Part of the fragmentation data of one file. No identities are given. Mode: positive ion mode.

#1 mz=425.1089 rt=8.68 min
strong (>30%): 115.167

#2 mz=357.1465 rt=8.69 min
strong (>30%): 73.047
medium (5-30%): 270.975 220.200

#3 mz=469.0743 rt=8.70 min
strong (>30%): 271.061 181.011

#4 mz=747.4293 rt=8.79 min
strong (>30%): 192.057

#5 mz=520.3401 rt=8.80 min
strong (>30%): 125.000

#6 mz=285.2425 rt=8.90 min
strong (>30%): 109.102

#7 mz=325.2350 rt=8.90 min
strong (>30%): 97.029 135.044 69.034 218.342

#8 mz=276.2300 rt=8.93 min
strong (>30%): 94.377

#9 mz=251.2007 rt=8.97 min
strong (>30%): 85.065
medium (5-30%): 170.018

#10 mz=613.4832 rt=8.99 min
strong (>30%): 67.055 59.836

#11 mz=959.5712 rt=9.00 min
strong (>30%): 121.390

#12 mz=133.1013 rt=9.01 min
strong (>30%): 57.918 115.116 87.911 109.970

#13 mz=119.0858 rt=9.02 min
strong (>30%): 91.055 60.141 90.862 78.385

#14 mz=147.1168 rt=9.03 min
strong (>30%): 105.070 85.870

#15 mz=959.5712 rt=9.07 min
strong (>30%): 215.205
medium (5-30%): 108.712

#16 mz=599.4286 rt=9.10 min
strong (>30%): 232.302 111.180 66.324

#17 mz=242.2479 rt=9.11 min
strong (>30%): 88.076 57.070

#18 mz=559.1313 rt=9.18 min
strong (>30%): 221.044 102.498

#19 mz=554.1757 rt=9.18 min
strong (>30%): 217.462 207.552 57.139

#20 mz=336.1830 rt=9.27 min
strong (>30%): 174.006 159.990 131.000
medium (5-30%): 126.101

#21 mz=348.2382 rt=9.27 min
strong (>30%): 154.381

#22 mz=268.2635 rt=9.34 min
strong (>30%): 121.101 149.133

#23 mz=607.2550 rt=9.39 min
strong (>30%): 304.923 98.666 55.201

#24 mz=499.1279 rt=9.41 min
strong (>30%): 218.193 103.330

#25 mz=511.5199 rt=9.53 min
strong (>30%): 88.076 221.040 149.889

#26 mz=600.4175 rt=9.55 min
strong (>30%): 105.070 143.086 255.173 193.101 197.133

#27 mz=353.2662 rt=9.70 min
strong (>30%): 214.018

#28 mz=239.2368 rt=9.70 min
strong (>30%): 57.071
medium (5-30%): 85.102

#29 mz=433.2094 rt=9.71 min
strong (>30%): 215.016 166.985
medium (5-30%): 125.481

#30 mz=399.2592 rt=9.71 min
strong (>30%): 133.035
medium (5-30%): 85.014 218.253 115.024 57.070

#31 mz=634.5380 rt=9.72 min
strong (>30%): 130.497 129.772 61.332

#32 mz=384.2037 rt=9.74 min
strong (>30%): 170.011 87.471

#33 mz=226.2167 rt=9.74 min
strong (>30%): 226.216 81.070 191.180 140.043 57.071
medium (5-30%): 135.117 86.061 109.101 127.039

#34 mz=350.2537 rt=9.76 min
strong (>30%): 322.259
medium (5-30%): 220.372 162.076

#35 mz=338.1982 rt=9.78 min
strong (>30%): 184.027 170.011
medium (5-30%): 131.001 157.016 147.991 268.121 128.001

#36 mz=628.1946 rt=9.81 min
strong (>30%): 223.808 87.015

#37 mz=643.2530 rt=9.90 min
strong (>30%): 116.344

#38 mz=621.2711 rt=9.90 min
strong (>30%): 474.201 447.217 419.222 86.563

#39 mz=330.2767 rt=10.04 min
strong (>30%): 290.916 63.090

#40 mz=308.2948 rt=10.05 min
strong (>30%): 76.022 64.738

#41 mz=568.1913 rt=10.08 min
strong (>30%): 237.079 223.063 184.861

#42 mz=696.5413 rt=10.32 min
strong (>30%): 130.325

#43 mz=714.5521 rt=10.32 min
strong (>30%): 100.235

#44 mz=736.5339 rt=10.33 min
strong (>30%): 152.339

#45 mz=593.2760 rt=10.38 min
strong (>30%): 445.199 447.214 433.241 419.220
medium (5-30%): 417.218 403.193 492.249 285.076 487.251 519.238 242.728

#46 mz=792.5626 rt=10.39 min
strong (>30%): 106.886 79.073 232.292

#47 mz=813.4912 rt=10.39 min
strong (>30%): 217.200 255.730 294.214 321.019

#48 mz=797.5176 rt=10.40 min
strong (>30%): 217.866 130.121 85.029

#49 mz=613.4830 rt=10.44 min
strong (>30%): 67.055 95.086 121.102 55.055

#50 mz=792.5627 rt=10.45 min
strong (>30%): 216.123 308.398 84.063
medium (5-30%): 318.533 363.556

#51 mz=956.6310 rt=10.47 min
strong (>30%): 216.012 521.693

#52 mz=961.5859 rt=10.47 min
strong (>30%): 92.080

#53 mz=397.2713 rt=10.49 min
strong (>30%): 84.997

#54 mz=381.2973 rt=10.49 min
strong (>30%): 102.826

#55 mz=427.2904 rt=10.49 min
strong (>30%): 161.030
medium (5-30%): 103.024 115.024 85.014

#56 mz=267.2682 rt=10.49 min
strong (>30%): 57.071

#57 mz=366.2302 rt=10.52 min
strong (>30%): 174.006 159.990 140.984

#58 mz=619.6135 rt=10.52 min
strong (>30%): 113.633 127.334

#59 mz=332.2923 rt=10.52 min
strong (>30%): 216.782

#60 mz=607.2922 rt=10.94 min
strong (>30%): 433.242 459.219 419.222 505.230
medium (5-30%): 402.182
